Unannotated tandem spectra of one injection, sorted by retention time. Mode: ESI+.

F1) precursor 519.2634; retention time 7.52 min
m/e | Int.
---: | ---:
123.119 | 5
163.969 | 5
251.043 | 12
251.130 | 6
270.312 | 5
296.729 | 6
298.353 | 5
308.114 | 6
402.286 | 5
420.254 | 5
502.170 | 6
516.526 | 6
517.457 | 12
519.263 | 100

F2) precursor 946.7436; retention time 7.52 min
m/e | Int.
---: | ---:
285.197 | 56
307.110 | 36
363.165 | 76
383.137 | 34
419.235 | 46
439.206 | 69
495.262 | 100
496.270 | 69
551.322 | 76
552.320 | 47
607.387 | 56
663.446 | 75
664.458 | 40
685.425 | 43

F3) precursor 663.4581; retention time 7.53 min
m/e | Int.
---: | ---:
251.045 | 6
327.078 | 25
328.081 | 8
383.141 | 48
384.142 | 10
439.203 | 64
440.205 | 26
495.266 | 100
496.267 | 30
497.271 | 7
551.328 | 46
552.332 | 24
607.391 | 11
608.393 | 6

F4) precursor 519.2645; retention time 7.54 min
m/e | Int.
---: | ---:
119.085 | 5
147.121 | 6
156.049 | 5
200.974 | 6
251.043 | 12
269.174 | 5
297.243 | 6
317.251 | 5
344.665 | 5
363.171 | 5
479.278 | 7
516.409 | 5
517.368 | 8
519.259 | 100

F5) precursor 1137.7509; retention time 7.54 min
m/e | Int.
---: | ---:
439.200 | 23
479.263 | 37
495.264 | 100
496.261 | 39
497.259 | 10
551.327 | 75
552.328 | 37
553.329 | 14
607.387 | 57
608.384 | 31
663.451 | 89
664.461 | 45
665.459 | 13
685.437 | 34

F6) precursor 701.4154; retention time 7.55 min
m/e | Int.
---: | ---:
226.169 | 28
230.056 | 26
252.864 | 29
315.266 | 29
351.154 | 27
502.357 | 28
560.230 | 30
585.394 | 29
676.491 | 28
676.926 | 40
682.426 | 35
685.404 | 69
685.461 | 38
699.468 | 100

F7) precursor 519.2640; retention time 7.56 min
m/e | Int.
---: | ---:
133.094 | 9
216.063 | 8
232.872 | 9
251.048 | 16
281.195 | 8
306.709 | 9
308.116 | 9
373.169 | 8
422.141 | 9
431.826 | 9
479.268 | 51
480.261 | 10
517.370 | 12
519.261 | 100

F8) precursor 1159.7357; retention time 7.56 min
m/e | Int.
---: | ---:
226.948 | 6
441.218 | 5
495.265 | 13
497.281 | 55
497.408 | 6
498.282 | 14
499.388 | 5
519.252 | 4
663.442 | 5
685.434 | 100
686.440 | 53
687.445 | 14
688.435 | 6
703.437 | 5

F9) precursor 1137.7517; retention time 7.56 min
m/e | Int.
---: | ---:
401.222 | 12
439.206 | 18
479.267 | 100
480.272 | 18
495.265 | 70
496.264 | 12
551.330 | 43
552.333 | 23
607.387 | 33
608.387 | 16
663.446 | 53
664.454 | 23
685.432 | 72
686.437 | 28

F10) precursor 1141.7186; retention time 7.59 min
m/e | Int.
---: | ---:
479.269 | 82
480.271 | 32
495.263 | 70
496.263 | 56
497.281 | 40
551.329 | 57
552.332 | 50
553.329 | 35
607.384 | 91
608.391 | 31
663.452 | 69
664.454 | 57
685.441 | 100
686.435 | 57

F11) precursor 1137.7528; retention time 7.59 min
m/e | Int.
---: | ---:
383.133 | 20
439.206 | 45
473.375 | 15
479.266 | 58
495.265 | 95
496.272 | 34
551.326 | 100
552.328 | 33
607.389 | 85
608.391 | 44
663.452 | 64
664.455 | 36
685.435 | 42
686.421 | 28

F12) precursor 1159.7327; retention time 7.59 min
m/e | Int.
---: | ---:
226.959 | 6
495.268 | 6
497.274 | 37
497.366 | 6
498.284 | 14
501.406 | 6
502.424 | 6
551.321 | 5
663.447 | 7
684.169 | 6
685.434 | 100
686.352 | 6
686.438 | 64
687.437 | 19

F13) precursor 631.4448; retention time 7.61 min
m/e | Int.
---: | ---:
183.942 | 22
205.078 | 25
225.036 | 20
266.987 | 26
370.751 | 23
409.757 | 23
489.804 | 21
518.758 | 21
519.256 | 21
573.312 | 24
585.423 | 23
620.107 | 26
629.450 | 23
631.436 | 100

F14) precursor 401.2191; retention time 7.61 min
m/e | Int.
---: | ---:
109.106 | 18
133.103 | 18
175.027 | 20
204.181 | 18
243.213 | 26
253.097 | 35
255.106 | 19
278.084 | 41
283.107 | 23
324.654 | 36
325.156 | 23
345.169 | 33
352.684 | 100
355.182 | 21

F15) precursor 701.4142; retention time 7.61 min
m/e | Int.
---: | ---:
112.072 | 17
208.030 | 15
291.897 | 18
447.277 | 14
501.532 | 14
555.346 | 18
595.268 | 18
675.828 | 17
682.919 | 19
685.397 | 14
685.444 | 31
699.430 | 19
699.480 | 48
701.421 | 100

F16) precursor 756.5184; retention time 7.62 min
m/e | Int.
---: | ---:
94.065 | 64
94.086 | 20
363.156 | 21
449.945 | 20
496.260 | 20
535.293 | 30
536.679 | 21
652.303 | 20
685.432 | 77
686.444 | 100
687.437 | 30
693.904 | 22
702.426 | 23
753.491 | 22

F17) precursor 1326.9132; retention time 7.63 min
m/e | Int.
---: | ---:
439.204 | 12
440.209 | 5
495.264 | 65
496.270 | 24
497.270 | 5
551.327 | 73
552.332 | 24
553.334 | 8
607.390 | 67
608.397 | 28
609.399 | 9
663.453 | 100
664.455 | 43
665.457 | 10

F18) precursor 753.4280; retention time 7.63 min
m/e | Int.
---: | ---:
94.066 | 15
279.162 | 8
327.068 | 9
551.313 | 10
552.339 | 10
592.978 | 11
648.427 | 11
685.430 | 100
686.446 | 33
687.429 | 13
691.407 | 8
691.922 | 17
691.971 | 9
750.513 | 11

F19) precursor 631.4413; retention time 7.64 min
m/e | Int.
---: | ---:
117.091 | 20
207.029 | 18
208.030 | 18
251.093 | 21
276.962 | 22
281.128 | 26
289.004 | 22
311.113 | 20
324.062 | 19
355.066 | 26
543.353 | 19
585.847 | 20
629.747 | 20
631.440 | 100

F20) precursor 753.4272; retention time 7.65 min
m/e | Int.
---: | ---:
94.067 | 16
118.840 | 11
157.100 | 11
331.159 | 11
647.419 | 21
685.435 | 100
686.431 | 76
687.430 | 26
692.406 | 18
700.913 | 11
749.536 | 13
750.491 | 20
751.014 | 20
751.509 | 13

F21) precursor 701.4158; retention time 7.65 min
m/e | Int.
---: | ---:
211.150 | 21
228.203 | 26
374.231 | 24
470.205 | 21
578.504 | 20
645.363 | 22
674.437 | 34
674.929 | 26
682.431 | 25
686.420 | 22
698.476 | 21
698.949 | 24
699.471 | 29
701.417 | 100

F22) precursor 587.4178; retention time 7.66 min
m/e | Int.
---: | ---:
109.102 | 12
133.101 | 13
163.076 | 13
234.945 | 12
301.144 | 13
331.202 | 12
408.240 | 15
412.020 | 14
429.282 | 16
520.241 | 15
520.253 | 14
584.499 | 16
585.861 | 19
587.410 | 100

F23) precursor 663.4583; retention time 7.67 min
m/e | Int.
---: | ---:
251.047 | 6
307.110 | 5
327.078 | 27
383.141 | 60
384.145 | 14
439.204 | 83
440.207 | 18
495.265 | 100
496.268 | 34
551.328 | 39
552.332 | 20
553.335 | 5
607.389 | 13
608.394 | 6

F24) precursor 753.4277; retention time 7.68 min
m/e | Int.
---: | ---:
94.064 | 20
219.199 | 14
476.201 | 12
495.273 | 17
608.379 | 15
648.420 | 12
662.464 | 14
685.054 | 15
685.434 | 100
686.433 | 45
687.433 | 18
691.425 | 18
692.431 | 12
751.032 | 13

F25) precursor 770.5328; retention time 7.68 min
m/e | Int.
---: | ---:
108.082 | 100
109.077 | 66
110.075 | 23
111.094 | 21
144.076 | 22
383.084 | 22
393.232 | 21
523.406 | 22
551.305 | 29
650.269 | 23
685.427 | 67
686.444 | 25
712.367 | 22
727.376 | 31

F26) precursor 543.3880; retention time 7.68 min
m/e | Int.
---: | ---:
124.117 | 10
141.910 | 9
150.103 | 9
203.181 | 10
209.157 | 11
236.054 | 9
273.074 | 11
308.217 | 11
396.087 | 11
402.194 | 10
439.115 | 12
458.262 | 9
540.435 | 9
543.384 | 100

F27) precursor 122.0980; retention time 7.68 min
m/e | Int.
---: | ---:
92.053 | 52
106.066 | 100
107.075 | 40
107.097 | 20
120.077 | 27
122.098 | 52

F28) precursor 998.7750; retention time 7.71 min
m/e | Int.
---: | ---:
333.326 | 25
341.261 | 21
439.203 | 35
495.265 | 100
496.265 | 34
551.321 | 65
552.326 | 37
553.338 | 21
607.392 | 64
608.393 | 28
609.400 | 22
663.453 | 61
664.459 | 39
685.437 | 45

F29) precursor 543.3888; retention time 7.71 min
m/e | Int.
---: | ---:
71.079 | 20
168.093 | 15
171.081 | 19
177.105 | 17
180.154 | 14
262.793 | 13
283.204 | 13
292.180 | 18
297.264 | 14
307.121 | 15
440.192 | 14
455.310 | 14
503.322 | 18
543.397 | 100

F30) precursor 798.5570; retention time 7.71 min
m/e | Int.
---: | ---:
61.060 | 20
114.116 | 19
120.086 | 17
134.097 | 43
136.019 | 26
136.114 | 100
137.111 | 47
138.102 | 18
374.254 | 24
495.262 | 28
685.428 | 21
734.475 | 18
757.365 | 22
795.527 | 24

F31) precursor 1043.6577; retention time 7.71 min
m/e | Int.
---: | ---:
383.276 | 22
384.250 | 16
591.344 | 16
610.260 | 17
647.410 | 38
648.424 | 27
662.425 | 16
685.445 | 21
691.406 | 75
691.913 | 100
692.417 | 93
692.911 | 58
693.410 | 41
700.927 | 16

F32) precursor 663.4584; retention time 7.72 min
m/e | Int.
---: | ---:
251.047 | 6
307.108 | 6
327.079 | 30
383.141 | 61
384.145 | 15
439.204 | 88
440.206 | 20
495.267 | 100
496.269 | 28
497.273 | 5
551.328 | 38
552.331 | 16
607.388 | 12
608.392 | 5

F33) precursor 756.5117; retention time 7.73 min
m/e | Int.
---: | ---:
93.062 | 25
94.064 | 52
95.074 | 20
425.247 | 18
439.216 | 21
495.252 | 31
646.544 | 19
648.440 | 18
685.432 | 100
686.436 | 74
687.445 | 32
691.885 | 18
692.408 | 18
754.459 | 22

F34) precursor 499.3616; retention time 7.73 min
m/e | Int.
---: | ---:
105.069 | 71
123.126 | 71
184.889 | 79
199.156 | 83
251.168 | 87
259.051 | 85
309.228 | 81
352.297 | 100
355.277 | 75
369.224 | 77
387.229 | 98
480.437 | 83
494.392 | 75
497.392 | 88

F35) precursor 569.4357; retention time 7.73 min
m/e | Int.
---: | ---:
142.086 | 22
142.903 | 23
152.104 | 21
157.101 | 43
220.181 | 25
231.176 | 36
251.147 | 27
307.201 | 21
363.266 | 100
364.272 | 33
471.185 | 23
514.373 | 34
567.371 | 30
569.430 | 39

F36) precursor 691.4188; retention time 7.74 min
m/e | Int.
---: | ---:
125.133 | 8
158.965 | 7
416.221 | 7
495.257 | 11
506.542 | 9
605.402 | 7
607.392 | 8
621.422 | 7
632.250 | 7
686.442 | 10
687.439 | 53
688.444 | 100
689.445 | 19
689.506 | 9

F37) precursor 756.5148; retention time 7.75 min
m/e | Int.
---: | ---:
92.957 | 28
94.065 | 52
94.085 | 28
95.070 | 55
280.134 | 24
311.303 | 24
319.991 | 26
649.417 | 34
685.424 | 96
686.435 | 100
687.442 | 26
688.451 | 39
692.421 | 38
753.538 | 33

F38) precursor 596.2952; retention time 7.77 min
m/e | Int.
---: | ---:
121.102 | 12
147.114 | 12
291.082 | 14
297.182 | 15
309.242 | 12
329.188 | 14
428.763 | 13
441.208 | 20
442.224 | 11
489.232 | 11
497.272 | 21
498.271 | 11
593.401 | 12
596.290 | 100

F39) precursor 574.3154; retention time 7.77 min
m/e | Int.
---: | ---:
61.009 | 45
116.016 | 76
147.116 | 38
197.032 | 42
305.075 | 58
306.068 | 37
317.702 | 37
365.219 | 43
368.150 | 100
404.204 | 39
445.186 | 53
488.215 | 59
530.359 | 38
544.282 | 41

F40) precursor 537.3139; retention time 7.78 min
m/e | Int.
---: | ---:
127.039 | 9
282.278 | 8
297.271 | 6
325.368 | 9
329.080 | 10
372.032 | 7
406.276 | 7
419.703 | 7
439.193 | 7
447.492 | 8
494.245 | 7
497.290 | 6
522.514 | 7
537.311 | 100

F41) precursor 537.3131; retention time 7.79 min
m/e | Int.
---: | ---:
48.945 | 92
208.026 | 86
247.149 | 90
261.250 | 94
281.301 | 90
282.314 | 75
330.105 | 75
381.825 | 94
416.062 | 100
454.198 | 79
465.929 | 88
488.325 | 90
497.281 | 79
535.122 | 92

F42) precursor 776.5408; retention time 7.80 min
m/e | Int.
---: | ---:
114.090 | 37
115.079 | 21
383.140 | 36
439.201 | 89
440.213 | 19
495.265 | 100
496.273 | 23
551.327 | 73
552.321 | 39
573.379 | 21
607.389 | 53
608.396 | 44
663.443 | 45
664.456 | 28

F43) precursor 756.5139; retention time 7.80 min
m/e | Int.
---: | ---:
94.067 | 92
199.114 | 35
328.087 | 24
403.037 | 23
439.215 | 26
450.951 | 23
560.311 | 24
644.413 | 25
685.432 | 100
685.518 | 31
686.429 | 64
687.428 | 43
687.475 | 29
687.698 | 25

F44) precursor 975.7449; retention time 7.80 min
m/e | Int.
---: | ---:
309.133 | 11
311.166 | 8
316.219 | 11
316.267 | 21
317.271 | 14
495.270 | 18
552.326 | 10
607.393 | 8
658.464 | 13
675.490 | 10
676.459 | 10
685.429 | 12
713.513 | 9
975.738 | 100

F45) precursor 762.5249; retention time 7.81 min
m/e | Int.
---: | ---:
382.893 | 49
383.150 | 34
430.054 | 36
432.770 | 33
439.196 | 77
494.064 | 37
495.260 | 100
496.265 | 43
497.265 | 40
522.159 | 32
551.323 | 63
607.393 | 72
608.397 | 44
727.378 | 33

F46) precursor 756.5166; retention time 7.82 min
m/e | Int.
---: | ---:
94.065 | 71
95.076 | 18
151.107 | 18
307.120 | 21
495.338 | 21
647.503 | 19
662.437 | 17
672.459 | 17
675.435 | 18
685.434 | 100
686.442 | 89
687.447 | 21
692.397 | 27
693.387 | 17

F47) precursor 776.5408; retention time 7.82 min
m/e | Int.
---: | ---:
114.092 | 16
327.067 | 13
383.135 | 31
439.201 | 38
440.203 | 14
495.260 | 100
496.262 | 34
551.328 | 44
552.328 | 28
553.334 | 15
607.385 | 28
608.393 | 30
663.448 | 51
664.453 | 25

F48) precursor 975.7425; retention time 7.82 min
m/e | Int.
---: | ---:
107.965 | 17
177.044 | 13
309.132 | 18
312.278 | 13
312.322 | 15
316.192 | 19
316.263 | 100
317.271 | 37
383.138 | 15
495.263 | 20
663.449 | 17
663.498 | 15
685.431 | 24
975.737 | 55

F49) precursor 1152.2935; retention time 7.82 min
m/e | Int.
---: | ---:
149.037 | 32
225.036 | 33
265.085 | 35
355.065 | 53
356.074 | 39
373.107 | 30
429.093 | 61
433.088 | 50
486.362 | 42
487.362 | 37
487.395 | 72
489.406 | 100
492.361 | 31
663.464 | 33

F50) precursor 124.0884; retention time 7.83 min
m/e | Int.
---: | ---:
64.032 | 9
69.068 | 33
106.063 | 46
107.075 | 100
121.964 | 50

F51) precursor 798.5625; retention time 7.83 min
m/e | Int.
---: | ---:
134.095 | 17
134.949 | 13
135.011 | 14
136.113 | 100
137.111 | 41
363.179 | 13
436.412 | 10
439.200 | 10
551.317 | 24
552.306 | 12
664.475 | 10
685.395 | 12
686.447 | 15
796.551 | 15

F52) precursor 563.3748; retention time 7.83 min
m/e | Int.
---: | ---:
111.025 | 24
179.069 | 19
207.055 | 20
307.124 | 25
336.145 | 24
436.479 | 23
440.216 | 19
496.282 | 21
523.533 | 20
559.392 | 24
559.500 | 22
561.396 | 64
561.478 | 20
563.380 | 100

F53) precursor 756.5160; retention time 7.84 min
m/e | Int.
---: | ---:
94.065 | 21
256.176 | 13
383.150 | 14
404.856 | 14
551.316 | 16
607.377 | 16
647.406 | 13
648.437 | 22
685.430 | 100
686.434 | 53
687.463 | 26
692.434 | 27
744.541 | 15
753.475 | 18

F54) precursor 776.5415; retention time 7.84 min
m/e | Int.
---: | ---:
108.083 | 33
113.068 | 46
114.092 | 66
383.130 | 30
439.197 | 95
440.208 | 98
441.771 | 37
470.947 | 33
495.267 | 100
496.284 | 36
551.334 | 63
552.340 | 70
607.383 | 56
608.387 | 29

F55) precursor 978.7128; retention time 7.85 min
m/e | Int.
---: | ---:
316.263 | 100
317.265 | 26
318.270 | 7
975.732 | 9
976.733 | 12

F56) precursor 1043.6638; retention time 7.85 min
m/e | Int.
---: | ---:
384.323 | 19
385.287 | 19
607.398 | 20
647.285 | 22
647.416 | 38
662.445 | 19
691.411 | 100
691.913 | 49
692.415 | 70
692.912 | 28
693.411 | 21
693.925 | 32
720.381 | 17
1003.639 | 19

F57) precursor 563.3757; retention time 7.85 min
m/e | Int.
---: | ---:
157.033 | 17
193.093 | 16
236.127 | 16
298.349 | 16
300.177 | 16
322.248 | 16
346.252 | 16
347.197 | 22
399.210 | 21
436.204 | 16
503.308 | 16
510.351 | 17
561.396 | 33
563.378 | 100

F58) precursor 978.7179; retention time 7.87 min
m/e | Int.
---: | ---:
147.119 | 6
313.224 | 8
315.189 | 7
316.187 | 10
316.261 | 100
317.266 | 41
321.320 | 7
363.353 | 6
608.389 | 7
677.463 | 6
685.437 | 8
975.737 | 17
976.735 | 20
978.721 | 8

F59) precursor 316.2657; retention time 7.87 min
m/e | Int.
---: | ---:
54.037 | 17
131.077 | 18
161.064 | 19
175.098 | 21
196.089 | 18
202.118 | 20
230.154 | 37
286.218 | 20
298.163 | 17
300.232 | 76
301.238 | 34
302.241 | 17
310.313 | 17
316.261 | 100

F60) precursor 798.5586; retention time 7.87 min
m/e | Int.
---: | ---:
107.078 | 7
133.077 | 11
134.093 | 16
136.076 | 10
136.112 | 100
137.110 | 41
327.104 | 7
396.395 | 6
440.206 | 8
555.806 | 7
608.391 | 12
685.420 | 11
686.435 | 7
796.567 | 6

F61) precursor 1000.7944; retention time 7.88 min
m/e | Int.
---: | ---:
336.150 | 26
337.105 | 44
341.263 | 32
439.201 | 41
440.213 | 25
495.265 | 45
496.264 | 31
551.323 | 100
552.327 | 36
607.392 | 47
608.418 | 29
663.449 | 63
664.464 | 25
685.430 | 34

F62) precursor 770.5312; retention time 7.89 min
m/e | Int.
---: | ---:
99.060 | 12
108.082 | 100
109.079 | 54
197.002 | 18
219.173 | 18
383.153 | 15
440.193 | 20
495.250 | 26
496.269 | 16
551.333 | 17
685.429 | 25
686.441 | 17
687.445 | 12
767.585 | 11

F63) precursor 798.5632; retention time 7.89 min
m/e | Int.
---: | ---:
72.962 | 11
120.899 | 11
136.112 | 100
137.109 | 25
138.106 | 17
458.760 | 9
495.258 | 12
495.298 | 9
685.427 | 23
686.436 | 13
795.542 | 13
796.523 | 13
796.575 | 9
796.589 | 14

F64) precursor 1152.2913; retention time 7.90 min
m/e | Int.
---: | ---:
342.039 | 57
355.071 | 100
357.071 | 59
372.104 | 41
430.081 | 71
485.441 | 50
489.406 | 57
489.508 | 42
491.407 | 67
493.276 | 53
551.329 | 50
663.455 | 57
685.437 | 47
1152.280 | 83

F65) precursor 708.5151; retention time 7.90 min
m/e | Int.
---: | ---:
319.133 | 31
327.071 | 38
363.171 | 33
439.211 | 44
495.256 | 100
551.337 | 39
625.715 | 39
647.423 | 41
648.456 | 48
670.519 | 32
687.460 | 41
688.477 | 38
692.900 | 34
705.456 | 70

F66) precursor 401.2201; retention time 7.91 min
m/e | Int.
---: | ---:
132.092 | 30
147.115 | 47
191.149 | 35
192.148 | 39
248.080 | 52
262.051 | 74
264.026 | 46
278.076 | 100
325.152 | 38
344.673 | 31
352.676 | 49
353.675 | 65
354.174 | 35
399.345 | 32

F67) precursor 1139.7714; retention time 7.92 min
m/e | Int.
---: | ---:
153.054 | 8
171.065 | 15
365.198 | 10
366.199 | 5
417.294 | 10
474.386 | 10
475.357 | 6
475.406 | 6
477.317 | 100
478.321 | 44
479.329 | 11
481.349 | 7
685.437 | 12
686.439 | 9

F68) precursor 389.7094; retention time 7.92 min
m/e | Int.
---: | ---:
72.994 | 44
97.103 | 38
107.963 | 32
117.067 | 31
123.092 | 25
149.021 | 100
175.135 | 26
223.207 | 27
255.033 | 26
274.141 | 30
274.216 | 32
311.218 | 26
363.183 | 28
373.169 | 38

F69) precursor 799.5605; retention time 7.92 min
m/e | Int.
---: | ---:
115.079 | 6
132.102 | 6
133.078 | 8
134.097 | 7
136.049 | 8
136.112 | 100
137.114 | 21
467.851 | 8
495.261 | 15
654.786 | 6
685.426 | 6
687.452 | 6
757.353 | 8
787.191 | 7

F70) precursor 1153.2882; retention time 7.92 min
m/e | Int.
---: | ---:
227.963 | 21
235.283 | 25
239.093 | 22
282.056 | 21
285.927 | 21
301.147 | 21
322.959 | 23
430.107 | 21
486.383 | 32
493.285 | 21
685.430 | 79
686.448 | 29
1151.270 | 53
1153.280 | 100

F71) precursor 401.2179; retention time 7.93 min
m/e | Int.
---: | ---:
107.091 | 32
126.976 | 29
163.015 | 31
178.079 | 35
179.047 | 30
208.030 | 36
230.056 | 42
264.105 | 59
271.115 | 32
324.652 | 61
345.673 | 34
352.678 | 100
353.181 | 30
354.665 | 32

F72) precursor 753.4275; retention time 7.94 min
m/e | Int.
---: | ---:
94.065 | 36
479.224 | 10
594.225 | 11
607.402 | 13
611.411 | 10
647.412 | 22
685.437 | 100
686.438 | 50
687.446 | 22
688.454 | 9
691.922 | 11
720.354 | 13
722.378 | 10
750.477 | 10

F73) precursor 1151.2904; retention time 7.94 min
m/e | Int.
---: | ---:
207.035 | 38
287.007 | 47
299.061 | 72
301.065 | 35
355.068 | 100
357.066 | 65
359.020 | 47
371.102 | 52
372.106 | 52
373.094 | 43
487.377 | 39
488.398 | 55
489.386 | 69
687.435 | 46

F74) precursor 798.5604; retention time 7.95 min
m/e | Int.
---: | ---:
107.070 | 7
134.094 | 11
135.099 | 7
136.029 | 7
136.113 | 100
137.111 | 27
336.176 | 7
551.314 | 7
620.901 | 7
685.430 | 10
686.439 | 12
765.030 | 8
794.989 | 7
795.522 | 10

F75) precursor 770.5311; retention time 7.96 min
m/e | Int.
---: | ---:
65.089 | 12
108.081 | 100
109.084 | 46
380.242 | 14
386.059 | 12
438.786 | 13
439.214 | 15
495.261 | 18
551.326 | 13
607.434 | 12
663.441 | 14
685.429 | 24
686.446 | 27
745.515 | 12

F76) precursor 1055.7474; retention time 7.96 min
m/e | Int.
---: | ---:
393.297 | 44
394.299 | 13
685.435 | 100
686.437 | 34
687.440 | 10

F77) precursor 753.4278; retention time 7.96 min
m/e | Int.
---: | ---:
94.066 | 58
219.096 | 13
321.991 | 12
425.271 | 15
542.250 | 12
585.279 | 12
648.406 | 12
662.454 | 12
685.435 | 100
686.434 | 59
686.519 | 15
691.914 | 12
700.803 | 15
720.368 | 13

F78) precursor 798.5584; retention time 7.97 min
m/e | Int.
---: | ---:
134.098 | 14
136.018 | 17
136.113 | 100
137.106 | 45
138.097 | 20
439.205 | 14
495.272 | 19
551.329 | 20
607.392 | 14
685.413 | 20
685.433 | 14
779.999 | 14
795.365 | 13
796.516 | 14

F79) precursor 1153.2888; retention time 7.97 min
m/e | Int.
---: | ---:
149.073 | 20
267.012 | 18
356.088 | 18
361.185 | 30
489.418 | 24
491.387 | 20
492.433 | 19
495.298 | 100
496.303 | 34
521.064 | 18
551.313 | 20
685.429 | 93
1151.287 | 54
1153.278 | 73

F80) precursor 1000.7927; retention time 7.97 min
m/e | Int.
---: | ---:
256.261 | 37
337.108 | 39
338.342 | 56
339.345 | 66
440.190 | 39
495.267 | 78
496.274 | 49
497.269 | 42
551.330 | 100
552.341 | 38
607.395 | 58
608.394 | 53
663.451 | 84
664.442 | 48

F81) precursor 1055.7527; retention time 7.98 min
m/e | Int.
---: | ---:
393.298 | 50
394.300 | 11
685.436 | 100
686.439 | 37
687.440 | 8

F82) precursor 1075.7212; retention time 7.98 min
m/e | Int.
---: | ---:
413.265 | 35
414.268 | 9
685.434 | 100
686.439 | 43
687.442 | 8

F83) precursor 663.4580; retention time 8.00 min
m/e | Int.
---: | ---:
147.116 | 6
251.048 | 8
307.108 | 7
327.078 | 26
383.141 | 48
384.142 | 10
439.204 | 59
440.206 | 26
495.265 | 100
496.270 | 31
551.327 | 52
552.328 | 15
607.388 | 11
608.393 | 11

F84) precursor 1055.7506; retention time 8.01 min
m/e | Int.
---: | ---:
393.296 | 48
394.301 | 15
685.434 | 100
686.438 | 49
687.444 | 10

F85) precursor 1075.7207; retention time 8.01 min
m/e | Int.
---: | ---:
413.266 | 37
414.267 | 14
685.435 | 100
686.436 | 45
687.439 | 12

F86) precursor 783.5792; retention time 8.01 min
m/e | Int.
---: | ---:
122.098 | 100
123.094 | 14
124.088 | 16
301.139 | 7
391.284 | 5
393.296 | 37
394.295 | 5
413.266 | 22
414.271 | 5
439.201 | 6
495.265 | 14
551.329 | 4
607.392 | 5
663.457 | 5

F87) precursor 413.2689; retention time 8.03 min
m/e | Int.
---: | ---:
86.048 | 52
133.032 | 46
147.994 | 44
157.103 | 41
173.016 | 54
189.011 | 50
246.184 | 42
256.217 | 57
265.154 | 42
301.144 | 100
308.986 | 76
358.258 | 44
381.298 | 51
411.321 | 58

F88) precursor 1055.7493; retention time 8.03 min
m/e | Int.
---: | ---:
391.281 | 31
392.289 | 12
393.299 | 11
394.317 | 4
395.168 | 4
685.431 | 100
686.437 | 48
687.439 | 14
688.439 | 6

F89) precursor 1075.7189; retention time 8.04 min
m/e | Int.
---: | ---:
218.922 | 11
299.068 | 10
411.310 | 18
412.306 | 11
413.264 | 59
414.279 | 24
415.290 | 17
415.380 | 10
419.288 | 21
670.118 | 10
685.434 | 100
686.437 | 67
687.431 | 11
688.408 | 10

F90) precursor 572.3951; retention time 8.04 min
m/e | Int.
---: | ---:
175.110 | 35
202.122 | 42
203.130 | 34
220.133 | 47
248.129 | 100
249.136 | 29
266.138 | 60
348.137 | 30
400.241 | 64
401.250 | 27
460.263 | 63
460.302 | 35
461.264 | 31
512.369 | 85

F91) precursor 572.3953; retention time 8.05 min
m/e | Int.
---: | ---:
114.092 | 24
174.128 | 33
175.113 | 32
202.124 | 40
220.130 | 22
248.128 | 51
266.138 | 33
288.121 | 20
400.247 | 54
460.263 | 56
461.283 | 21
512.369 | 39
512.409 | 20
572.392 | 100

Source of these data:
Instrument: maXis
Preparation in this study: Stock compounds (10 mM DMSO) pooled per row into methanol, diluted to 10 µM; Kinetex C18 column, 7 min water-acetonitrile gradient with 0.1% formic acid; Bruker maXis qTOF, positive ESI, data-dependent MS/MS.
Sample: extract: methanol; run type: standard; dose: 10 µM
Dataset: NIH Pharmacologically Active Library
